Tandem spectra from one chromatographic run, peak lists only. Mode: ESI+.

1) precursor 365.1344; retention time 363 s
peak	Product m/z	Abund
1	209.109	0.229
2	251.119	0.189
3	255.088	0.168
4	286.113	0.226
5	291.131	0.210
6	321.115	0.192
7	329.201	0.162
8	359.240	0.162
9	363.252	0.247
10	365.131	1.000

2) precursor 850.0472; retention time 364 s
peak	Product m/z	Abund
1	245.943	0.060
2	319.197	0.068
3	436.330	0.054
4	563.974	0.085
5	655.978	0.065
6	675.974	0.091
7	807.997	1.000
8	809.004	0.243
9	848.474	0.056
10	850.040	0.272

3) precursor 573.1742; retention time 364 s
peak	Product m/z	Abund
1	147.089	0.107
2	163.001	0.147
3	211.139	0.107
4	227.144	0.139
5	245.117	0.130
6	261.143	0.102
7	323.186	0.106
8	377.222	0.113
9	571.396	0.322
10	573.178	1.000

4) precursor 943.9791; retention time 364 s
peak	Product m/z	Abund
1	251.131	1.000
2	265.064	0.688
3	315.048	0.645
4	329.051	0.559
5	351.123	0.570
6	525.378	0.592
7	548.144	0.592
8	625.227	0.731
9	827.471	0.581
10	940.523	1.000

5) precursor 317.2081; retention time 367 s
peak	Product m/z	Abund
1	149.062	0.189
2	150.058	0.258
3	159.965	0.105
4	203.106	0.174
5	271.069	0.095
6	275.201	0.061
7	275.867	0.103
8	276.193	0.100
9	276.967	0.105
10	317.206	1.000

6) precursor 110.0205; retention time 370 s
peak	Product m/z	Abund
1	95.954	0.091
2	99.012	1.000
3	110.021	0.561

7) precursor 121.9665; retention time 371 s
peak	Product m/z	Abund
1	105.070	0.138
2	113.962	0.092
3	121.965	1.000

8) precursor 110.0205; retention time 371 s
peak	Product m/z	Abund
1	97.512	0.040
2	98.513	1.000
3	100.950	0.221

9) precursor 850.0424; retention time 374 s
peak	Product m/z	Abund
1	143.106	0.074
2	177.988	0.072
3	212.914	0.072
4	360.927	0.082
5	471.959	0.079
6	675.990	0.105
7	808.003	1.000
8	808.999	0.187
9	848.517	0.073
10	850.045	0.307

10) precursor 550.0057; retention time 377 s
peak	Product m/z	Abund
1	89.061	0.493
2	119.085	0.600
3	149.133	0.500
4	217.194	0.500
5	237.172	0.457
6	247.932	0.650
7	339.934	0.864
8	547.321	1.000
9	547.363	0.921
10	548.369	0.679

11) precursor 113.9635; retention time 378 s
peak	Product m/z	Abund
1	113.066	0.670
2	113.098	0.567
3	113.963	1.000
4	114.094	0.773

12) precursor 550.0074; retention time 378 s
peak	Product m/z	Abund
1	124.078	0.356
2	133.101	0.306
3	184.104	0.360
4	267.052	0.270
5	293.208	0.306
6	342.922	0.306
7	370.957	0.270
8	372.191	0.284
9	530.342	0.329
10	547.364	1.000

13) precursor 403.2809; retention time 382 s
peak	Product m/z	Abund
1	121.101	0.183
2	135.121	0.185
3	171.122	0.119
4	185.132	0.137
5	195.119	0.132
6	223.156	0.142
7	341.228	0.130
8	345.208	0.103
9	401.287	0.151
10	403.283	1.000

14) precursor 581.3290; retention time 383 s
peak	Product m/z	Abund
1	109.104	0.065
2	123.086	0.068
3	211.094	0.059
4	243.135	0.059
5	243.215	0.072
6	337.975	0.065
7	393.228	0.307
8	394.219	0.068
9	412.199	0.069
10	581.335	1.000

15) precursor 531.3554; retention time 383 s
peak	Product m/z	Abund
1	121.061	0.703
2	163.077	0.758
3	189.084	0.725
4	211.134	0.747
5	221.021	0.670
6	326.214	0.934
7	387.229	0.736
8	393.320	0.703
9	516.355	1.000
10	529.349	0.912

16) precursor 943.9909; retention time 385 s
peak	Product m/z	Abund
1	155.115	0.221
2	165.136	0.261
3	226.085	0.221
4	313.134	0.209
5	452.319	0.206
6	467.078	0.320
7	547.324	0.261
8	575.348	0.277
9	839.365	0.277
10	943.994	1.000

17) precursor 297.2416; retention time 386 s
peak	Product m/z	Abund
1	111.119	0.171
2	155.145	0.192
3	169.157	0.174
4	183.132	0.604
5	229.115	0.174
6	251.235	0.923
7	257.057	0.174
8	257.250	0.357
9	272.899	0.168
10	279.234	1.000

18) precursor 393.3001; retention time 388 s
peak	Product m/z	Abund
1	113.128	0.600
2	171.982	0.614
3	175.110	0.920
4	229.205	0.854
5	231.898	0.760
6	329.182	0.840
7	349.138	0.627
8	353.372	1.000
9	376.298	0.720
10	391.230	0.947

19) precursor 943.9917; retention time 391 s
peak	Product m/z	Abund
1	166.094	0.178
2	307.146	0.178
3	320.161	0.131
4	359.210	0.186
5	470.041	0.153
6	570.400	0.145
7	679.450	0.142
8	925.421	0.137
9	941.508	0.161
10	944.003	1.000

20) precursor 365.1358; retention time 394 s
peak	Product m/z	Abund
1	137.057	0.179
2	189.112	0.214
3	213.044	0.382
4	243.099	0.186
5	299.128	0.200
6	301.154	0.136
7	302.135	0.189
8	305.168	0.154
9	342.194	0.232
10	363.247	1.000

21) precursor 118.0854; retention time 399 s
peak	Product m/z	Abund
1	98.946	0.155
2	118.088	1.000

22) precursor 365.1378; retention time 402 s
peak	Product m/z	Abund
1	151.118	0.105
2	169.051	0.154
3	177.003	0.174
4	202.959	0.128
5	242.284	0.141
6	246.999	0.136
7	320.168	0.114
8	325.201	0.103
9	341.164	0.110
10	365.133	1.000

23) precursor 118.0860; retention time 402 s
peak	Product m/z	Abund
1	98.962	0.044
2	113.956	0.105
3	118.087	1.000

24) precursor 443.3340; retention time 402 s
peak	Product m/z	Abund
1	88.048	0.080
2	121.057	0.067
3	142.945	0.079
4	265.179	0.075
5	283.260	0.089
6	289.175	0.088
7	385.201	0.078
8	401.247	0.067
9	441.422	0.092
10	443.338	1.000

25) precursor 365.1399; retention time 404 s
peak	Product m/z	Abund
1	163.099	0.105
2	215.144	0.129
3	231.000	0.090
4	251.033	0.096
5	337.163	0.079
6	339.153	0.083
7	363.206	0.112
8	363.246	0.162
9	363.292	0.096
10	365.138	1.000

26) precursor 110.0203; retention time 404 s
peak	Product m/z	Abund
1	78.000	0.728
2	95.008	1.000
3	98.016	0.893
4	98.950	0.612
5	99.014	0.495

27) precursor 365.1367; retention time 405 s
peak	Product m/z	Abund
1	143.102	0.265
2	185.127	0.137
3	196.973	0.171
4	258.122	0.148
5	319.142	0.128
6	325.195	0.154
7	347.181	0.122
8	360.191	0.140
9	363.171	0.154
10	365.132	1.000

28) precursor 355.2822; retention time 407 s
peak	Product m/z	Abund
1	95.084	0.254
2	173.984	0.191
3	227.128	0.155
4	228.004	0.160
5	241.047	0.182
6	301.214	0.149
7	313.331	0.251
8	331.304	0.384
9	353.201	0.171
10	355.280	1.000

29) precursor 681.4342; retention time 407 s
peak	Product m/z	Abund
1	225.128	0.033
2	245.134	0.037
3	493.339	0.070
4	494.330	0.042
5	617.387	0.044
6	632.397	0.033
7	664.436	0.041
8	679.380	0.039
9	679.430	0.079
10	681.435	1.000

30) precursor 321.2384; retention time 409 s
peak	Product m/z	Abund
1	97.003	0.135
2	187.002	0.030
3	215.047	0.149
4	223.143	0.168
5	317.205	0.124
6	319.186	0.168
7	321.237	1.000

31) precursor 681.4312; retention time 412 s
peak	Product m/z	Abund
1	184.070	0.087
2	243.179	0.073
3	257.200	0.079
4	337.107	0.090
5	365.142	0.132
6	397.183	0.068
7	525.277	0.072
8	547.364	0.077
9	679.438	0.130
10	681.433	1.000

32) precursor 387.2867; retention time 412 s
peak	Product m/z	Abund
1	95.084	0.065
2	181.018	0.062
3	228.985	0.087
4	241.173	0.083
5	255.113	0.078
6	261.046	0.084
7	281.185	0.078
8	322.010	0.083
9	351.381	0.076
10	387.287	1.000

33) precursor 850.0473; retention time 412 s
peak	Product m/z	Abund
1	203.104	0.109
2	251.094	0.117
3	330.974	0.138
4	523.159	0.123
5	564.000	0.138
6	675.976	0.223
7	733.225	0.117
8	808.006	1.000
9	809.003	0.326
10	850.055	0.315

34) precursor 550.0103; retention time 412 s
peak	Product m/z	Abund
1	113.965	0.846
2	123.078	0.709
3	227.134	0.778
4	339.180	0.581
5	453.946	0.632
6	465.259	0.615
7	508.963	0.607
8	538.512	0.837
9	547.304	1.000
10	547.363	0.573

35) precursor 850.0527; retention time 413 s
peak	Product m/z	Abund
1	195.141	0.099
2	351.950	0.073
3	563.969	0.075
4	675.977	0.250
5	695.989	0.092
6	697.981	0.074
7	733.489	0.088
8	807.999	1.000
9	809.009	0.192
10	847.525	0.079

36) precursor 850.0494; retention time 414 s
peak	Product m/z	Abund
1	368.977	0.102
2	561.972	0.099
3	563.955	0.099
4	675.981	0.159
5	807.996	1.000
6	808.980	0.144
7	810.015	0.087
8	847.521	0.161
9	848.498	0.109
10	850.042	0.197

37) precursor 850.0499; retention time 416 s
peak	Product m/z	Abund
1	343.231	0.121
2	359.944	0.113
3	411.949	0.115
4	420.204	0.109
5	655.983	0.104
6	675.974	0.175
7	808.002	1.000
8	809.013	0.304
9	847.536	0.118
10	850.042	0.420

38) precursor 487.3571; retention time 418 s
peak	Product m/z	Abund
1	93.070	1.000
2	97.067	0.876
3	192.186	0.926
4	201.153	1.000
5	211.094	0.790
6	246.164	0.790
7	261.056	0.814
8	261.140	0.716
9	289.217	0.790
10	485.334	1.000

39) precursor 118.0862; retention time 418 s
peak	Product m/z	Abund
1	89.933	0.104
2	118.087	1.000

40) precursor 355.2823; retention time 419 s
peak	Product m/z	Abund
1	121.095	0.071
2	147.080	0.088
3	236.015	0.092
4	281.201	0.075
5	313.299	0.068
6	331.299	0.164
7	336.301	0.069
8	339.255	0.072
9	353.264	0.108
10	355.280	1.000

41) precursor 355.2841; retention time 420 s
peak	Product m/z	Abund
1	85.046	0.325
2	107.086	0.188
3	201.132	0.248
4	236.258	0.322
5	321.181	0.174
6	331.300	1.000
7	332.175	0.221
8	332.271	0.171
9	332.320	0.235
10	355.279	0.953

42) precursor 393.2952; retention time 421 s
peak	Product m/z	Abund
1	135.079	0.152
2	143.107	0.197
3	149.019	0.169
4	173.132	0.114
5	246.126	0.133
6	291.121	0.152
7	299.057	0.144
8	312.905	0.114
9	365.194	0.141
10	393.297	1.000

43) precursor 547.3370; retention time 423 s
peak	Product m/z	Abund
1	133.969	0.274
2	304.234	0.232
3	319.111	0.208
4	375.171	1.000
5	431.230	0.238
6	487.292	0.892
7	488.298	0.594
8	509.271	0.528
9	543.956	0.208
10	545.345	0.391

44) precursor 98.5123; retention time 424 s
peak	Product m/z	Abund
1	81.934	0.222
2	98.513	1.000

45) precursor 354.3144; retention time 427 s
peak	Product m/z	Abund
1	95.086	0.208
2	127.096	0.173
3	135.000	0.325
4	308.864	0.201
5	313.139	0.180
6	329.168	0.261
7	331.308	0.445
8	335.289	0.431
9	349.309	0.173
10	354.312	1.000

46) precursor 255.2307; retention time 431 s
peak	Product m/z	Abund
1	112.118	0.225
2	129.094	0.426
3	135.114	0.373
4	139.146	0.260
5	149.134	0.303
6	157.120	0.264
7	195.173	0.239
8	219.145	0.264
9	219.212	0.613
10	237.219	1.000

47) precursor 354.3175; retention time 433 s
peak	Product m/z	Abund
1	181.081	0.369
2	223.009	0.547
3	230.139	0.357
4	283.054	0.244
5	313.292	0.238
6	331.299	1.000
7	338.347	0.387
8	350.160	0.167
9	351.320	0.298
10	354.320	0.786

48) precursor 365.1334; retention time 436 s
peak	Product m/z	Abund
1	117.095	0.121
2	149.138	0.088
3	209.150	0.069
4	258.002	0.195
5	260.014	0.095
6	281.243	0.088
7	284.249	0.102
8	292.066	0.067
9	363.204	0.079
10	365.135	1.000

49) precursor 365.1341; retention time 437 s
peak	Product m/z	Abund
1	87.041	0.108
2	135.120	0.092
3	203.128	0.072
4	234.985	0.095
5	246.049	0.097
6	266.084	0.049
7	349.321	0.114
8	363.174	0.052
9	363.242	0.042
10	365.136	1.000

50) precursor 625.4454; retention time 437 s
peak	Product m/z	Abund
1	91.059	0.323
2	95.051	0.306
3	95.080	0.306
4	215.141	0.371
5	263.166	0.290
6	277.143	0.319
7	311.197	0.298
8	407.365	0.347
9	623.408	0.323
10	625.437	1.000

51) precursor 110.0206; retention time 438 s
peak	Product m/z	Abund
1	87.507	0.160
2	98.512	1.000
3	100.946	0.177

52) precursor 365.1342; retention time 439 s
peak	Product m/z	Abund
1	151.023	1.000
2	195.099	0.591
3	237.016	0.443
4	261.043	0.591
5	283.138	0.853
6	308.102	0.546
7	321.152	0.557
8	345.303	0.671
9	363.214	0.637
10	363.242	0.613

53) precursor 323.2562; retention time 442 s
peak	Product m/z	Abund
1	179.179	0.217
2	180.139	0.239
3	181.155	0.204
4	193.089	0.217
5	221.099	0.198
6	237.155	0.302
7	263.242	0.296
8	281.242	0.302
9	321.164	0.198
10	323.253	1.000

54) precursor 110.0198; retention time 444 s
peak	Product m/z	Abund
1	87.004	0.344
2	92.932	0.281
3	99.011	1.000
4	100.946	0.683
5	110.022	0.392

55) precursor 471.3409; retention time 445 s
peak	Product m/z	Abund
1	97.063	1.000
2	123.078	0.517
3	135.116	0.372
4	157.098	0.366
5	268.173	0.400
6	341.273	0.462
7	368.367	0.420
8	408.123	0.324
9	415.177	0.331
10	469.318	0.786

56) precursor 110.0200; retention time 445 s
peak	Product m/z	Abund
1	82.939	1.000
2	87.005	0.540
3	99.013	0.380

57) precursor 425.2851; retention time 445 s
peak	Product m/z	Abund
1	151.089	0.017
2	179.106	0.015
3	205.194	0.015
4	227.125	0.013
5	296.195	0.017
6	323.287	0.017
7	351.184	0.017
8	383.182	0.016
9	418.246	0.013
10	425.287	1.000

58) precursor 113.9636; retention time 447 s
peak	Product m/z	Abund
1	113.055	0.263
2	113.962	0.559
3	114.028	0.269
4	114.089	1.000

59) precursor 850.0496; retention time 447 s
peak	Product m/z	Abund
1	277.921	0.098
2	563.963	0.109
3	650.381	0.099
4	675.446	0.098
5	675.971	0.135
6	676.011	0.142
7	808.008	1.000
8	809.013	0.257
9	847.568	0.102
10	850.055	0.261

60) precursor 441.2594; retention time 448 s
peak	Product m/z	Abund
1	105.032	0.141
2	149.124	0.152
3	170.097	0.139
4	223.139	0.157
5	231.169	0.144
6	407.311	0.119
7	409.326	0.152
8	423.342	0.123
9	439.257	0.121
10	441.257	1.000

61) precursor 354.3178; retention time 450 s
peak	Product m/z	Abund
1	95.016	0.115
2	156.980	0.117
3	211.067	0.221
4	285.898	0.144
5	312.023	0.118
6	314.293	0.118
7	319.308	0.126
8	331.305	0.357
9	332.301	0.140
10	354.321	1.000

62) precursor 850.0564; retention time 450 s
peak	Product m/z	Abund
1	227.003	0.112
2	260.954	0.112
3	291.942	0.099
4	393.215	0.116
5	451.948	0.156
6	807.997	1.000
7	808.994	0.191
8	846.549	0.101
9	847.524	0.105
10	850.054	0.448

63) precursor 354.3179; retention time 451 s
peak	Product m/z	Abund
1	107.059	0.206
2	113.076	0.183
3	131.090	0.169
4	269.143	0.233
5	276.807	0.172
6	313.287	0.390
7	331.301	1.000
8	332.305	0.157
9	335.301	0.349
10	354.313	0.753

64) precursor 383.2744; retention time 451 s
peak	Product m/z	Abund
1	97.100	0.175
2	173.136	0.234
3	203.019	0.194
4	238.165	0.184
5	239.227	0.272
6	336.323	0.188
7	359.339	0.200
8	381.214	0.156
9	381.266	0.166
10	383.280	1.000

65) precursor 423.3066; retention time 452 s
peak	Product m/z	Abund
1	201.166	0.203
2	229.068	0.116
3	261.076	0.119
4	365.138	0.252
5	369.215	0.151
6	385.301	0.122
7	421.214	0.244
8	421.303	0.186
9	421.334	0.122
10	423.306	1.000

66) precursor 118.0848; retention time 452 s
peak	Product m/z	Abund
1	80.941	0.175
2	98.951	0.184
3	118.085	1.000

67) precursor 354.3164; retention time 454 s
peak	Product m/z	Abund
1	111.051	0.184
2	147.087	0.236
3	181.082	0.167
4	239.088	0.178
5	259.172	0.173
6	314.290	0.205
7	331.301	1.000
8	332.302	0.233
9	352.176	0.184
10	354.318	0.389

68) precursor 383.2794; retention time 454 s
peak	Product m/z	Abund
1	85.102	0.293
2	127.079	0.231
3	165.135	0.198
4	239.233	0.182
5	253.106	0.179
6	268.121	0.170
7	291.192	0.164
8	338.271	0.164
9	357.200	0.216
10	383.274	1.000

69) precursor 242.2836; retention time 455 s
peak	Product m/z	Abund
1	225.117	0.033
2	242.284	1.000

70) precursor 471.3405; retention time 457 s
peak	Product m/z	Abund
1	97.067	0.152
2	109.101	0.182
3	155.106	0.171
4	213.114	0.225
5	402.244	0.142
6	437.379	0.146
7	453.359	0.161
8	469.351	0.242
9	469.390	0.161
10	471.342	1.000

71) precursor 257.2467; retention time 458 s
peak	Product m/z	Abund
1	89.058	0.036
2	101.056	0.073
3	117.092	0.076
4	135.100	0.132
5	220.046	0.055
6	229.100	0.107
7	241.134	0.111
8	257.243	1.000

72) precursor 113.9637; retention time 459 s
peak	Product m/z	Abund
1	113.964	1.000
2	114.058	0.442
3	114.093	0.665

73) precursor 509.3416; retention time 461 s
peak	Product m/z	Abund
1	123.085	0.131
2	195.070	0.100
3	207.106	0.103
4	211.130	0.257
5	247.210	0.120
6	260.047	0.121
7	449.348	0.090
8	451.352	0.144
9	453.333	0.085
10	509.348	1.000

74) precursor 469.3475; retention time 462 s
peak	Product m/z	Abund
1	164.115	0.150
2	169.104	0.134
3	197.116	0.118
4	201.151	0.161
5	213.112	0.125
6	215.175	0.136
7	308.218	0.129
8	351.300	0.181
9	467.336	0.145
10	469.351	1.000

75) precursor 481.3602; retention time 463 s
peak	Product m/z	Abund
1	131.086	0.537
2	227.127	0.472
3	228.138	0.463
4	321.307	0.447
5	395.157	0.398
6	433.336	0.398
7	461.371	0.626
8	463.359	1.000
9	479.210	0.715
10	479.243	0.431

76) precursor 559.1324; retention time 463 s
peak	Product m/z	Abund
1	176.078	0.070
2	191.182	0.086
3	245.130	0.072
4	300.082	0.087
5	356.071	0.075
6	371.208	0.079
7	374.098	0.167
8	514.289	0.081
9	557.382	0.157
10	559.128	1.000

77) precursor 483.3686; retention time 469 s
peak	Product m/z	Abund
1	97.095	0.279
2	135.114	0.242
3	169.161	0.253
4	175.150	0.245
5	179.110	0.475
6	189.113	0.238
7	227.133	0.287
8	258.024	0.275
9	301.152	0.279
10	481.361	1.000

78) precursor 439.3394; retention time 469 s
peak	Product m/z	Abund
1	165.125	0.170
2	211.130	0.098
3	213.109	0.074
4	225.135	0.078
5	333.249	0.100
6	349.285	0.074
7	363.139	0.072
8	402.143	0.061
9	419.202	0.141
10	439.345	1.000

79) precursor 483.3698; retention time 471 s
peak	Product m/z	Abund
1	97.102	0.018
2	125.094	0.049
3	171.102	0.058
4	189.110	0.083
5	210.125	0.018
6	295.150	0.017
7	409.338	0.017
8	481.327	0.022
9	481.358	0.065
10	483.371	1.000

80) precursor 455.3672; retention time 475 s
peak	Product m/z	Abund
1	146.971	0.600
2	149.092	0.670
3	194.164	0.660
4	203.179	0.670
5	215.187	0.790
6	217.150	0.620
7	242.857	0.670
8	358.246	0.680
9	437.338	0.810
10	453.335	1.000

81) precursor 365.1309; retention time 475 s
peak	Product m/z	Abund
1	221.117	0.098
2	319.057	0.132
3	363.240	0.070
4	363.329	0.122
5	365.133	1.000

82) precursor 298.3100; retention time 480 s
peak	Product m/z	Abund
1	138.094	0.316
2	177.124	0.175
3	181.079	0.246
4	185.101	0.287
5	227.207	0.509
6	256.264	1.000
7	260.211	0.304
8	274.884	0.257
9	279.233	0.316
10	296.203	0.380

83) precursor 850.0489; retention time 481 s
peak	Product m/z	Abund
1	184.074	0.104
2	221.151	0.099
3	543.965	0.108
4	563.965	0.180
5	583.985	0.091
6	676.000	0.125
7	808.003	1.000
8	809.012	0.248
9	847.581	0.109
10	850.054	0.625

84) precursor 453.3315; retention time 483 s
peak	Product m/z	Abund
1	167.112	0.342
2	190.160	0.241
3	201.162	0.293
4	203.178	0.534
5	215.177	0.327
6	217.190	0.421
7	239.179	0.274
8	295.240	0.301
9	451.363	1.000
10	453.326	0.778

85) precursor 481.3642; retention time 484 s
peak	Product m/z	Abund
1	125.090	0.246
2	161.089	0.329
3	181.116	0.275
4	189.164	0.233
5	247.248	0.279
6	265.189	0.304
7	463.353	0.254
8	479.205	0.238
9	479.336	0.825
10	481.367	1.000

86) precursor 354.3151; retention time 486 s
peak	Product m/z	Abund
1	117.070	0.446
2	131.080	0.133
3	147.078	0.155
4	197.079	0.136
5	209.078	0.158
6	312.099	0.163
7	313.289	0.274
8	331.300	0.821
9	332.301	0.209
10	354.316	1.000

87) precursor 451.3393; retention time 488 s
peak	Product m/z	Abund
1	157.101	0.116
2	159.103	0.218
3	215.171	0.125
4	221.060	0.122
5	229.202	0.114
6	233.110	0.112
7	240.178	0.124
8	299.243	0.118
9	449.324	0.282
10	451.342	1.000

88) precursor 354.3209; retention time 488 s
peak	Product m/z	Abund
1	77.006	0.137
2	95.082	0.124
3	193.021	0.113
4	214.035	0.115
5	313.295	0.201
6	323.711	0.122
7	331.301	1.000
8	332.297	0.101
9	332.316	0.112
10	349.310	0.224

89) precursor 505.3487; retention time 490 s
peak	Product m/z	Abund
1	113.056	0.031
2	145.107	0.038
3	159.090	0.040
4	161.096	0.034
5	161.124	0.032
6	167.137	0.031
7	199.175	0.034
8	503.275	0.061
9	503.327	0.077
10	505.346	1.000

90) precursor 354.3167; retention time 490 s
peak	Product m/z	Abund
1	131.084	0.191
2	167.104	0.256
3	221.122	0.204
4	263.237	0.165
5	313.281	0.207
6	325.147	0.184
7	331.300	0.541
8	332.296	0.414
9	350.305	0.172
10	354.315	1.000

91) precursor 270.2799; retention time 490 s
peak	Product m/z	Abund
1	139.078	0.961
2	225.175	0.724
3	230.056	0.434
4	235.137	1.000
5	253.252	0.632

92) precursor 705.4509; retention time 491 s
peak	Product m/z	Abund
1	97.031	0.126
2	197.122	0.145
3	205.151	0.133
4	207.081	0.123
5	210.154	0.153
6	352.190	0.126
7	686.469	0.145
8	703.447	0.254
9	703.489	0.216
10	705.458	1.000

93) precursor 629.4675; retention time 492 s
peak	Product m/z	Abund
1	227.129	0.275
2	245.137	0.377
3	313.271	0.422
4	355.215	0.853
5	356.222	0.436
6	373.219	1.000
7	455.357	0.341
8	483.384	0.289
9	611.446	0.467
10	629.467	0.327

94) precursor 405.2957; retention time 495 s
peak	Product m/z	Abund
1	135.118	0.104
2	149.056	0.104
3	150.060	0.097
4	185.076	0.079
5	197.123	0.072
6	231.027	0.077
7	270.869	0.029
8	369.265	0.097
9	403.314	0.057
10	405.294	1.000

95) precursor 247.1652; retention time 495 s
peak	Product m/z	Abund
1	109.102	0.136
2	124.086	1.000
3	125.054	0.025
4	206.144	0.105
5	229.064	0.061
6	247.162	0.853

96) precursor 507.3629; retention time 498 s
peak	Product m/z	Abund
1	156.142	0.063
2	177.094	0.097
3	200.075	0.048
4	201.124	0.052
5	225.109	0.088
6	231.194	0.050
7	449.330	0.047
8	505.349	0.068
9	505.438	0.053
10	507.364	1.000

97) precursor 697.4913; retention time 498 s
peak	Product m/z	Abund
1	215.131	0.366
2	219.134	0.329
3	227.130	1.000
4	397.220	0.390
5	415.245	0.500
6	492.371	0.346
7	509.382	0.548
8	537.400	0.356
9	679.476	0.709
10	695.505	0.418

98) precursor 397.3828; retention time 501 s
peak	Product m/z	Abund
1	95.075	0.165
2	151.152	0.183
3	152.158	0.225
4	175.144	0.165
5	187.150	0.230
6	189.163	0.306
7	257.225	0.348
8	261.262	0.183
9	395.196	0.249
10	397.377	1.000

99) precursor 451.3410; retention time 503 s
peak	Product m/z	Abund
1	110.105	0.185
2	125.055	0.139
3	139.105	0.134
4	179.140	0.163
5	209.122	0.207
6	267.176	0.131
7	269.173	0.144
8	273.182	0.134
9	374.356	0.139
10	451.342	1.000

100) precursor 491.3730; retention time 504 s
peak	Product m/z	Abund
1	172.976	0.179
2	172.999	0.144
3	173.139	0.206
4	233.110	1.000
5	235.126	0.742
6	240.242	0.131
7	476.375	0.144
8	489.286	0.129
9	489.356	0.608
10	491.368	0.854

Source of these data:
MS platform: maXis
Study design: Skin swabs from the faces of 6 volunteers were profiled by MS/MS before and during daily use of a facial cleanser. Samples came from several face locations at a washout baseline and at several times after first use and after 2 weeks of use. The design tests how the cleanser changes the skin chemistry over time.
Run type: blank
Title: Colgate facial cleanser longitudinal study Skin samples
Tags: Facial cleanser, skin, temporal
Accession: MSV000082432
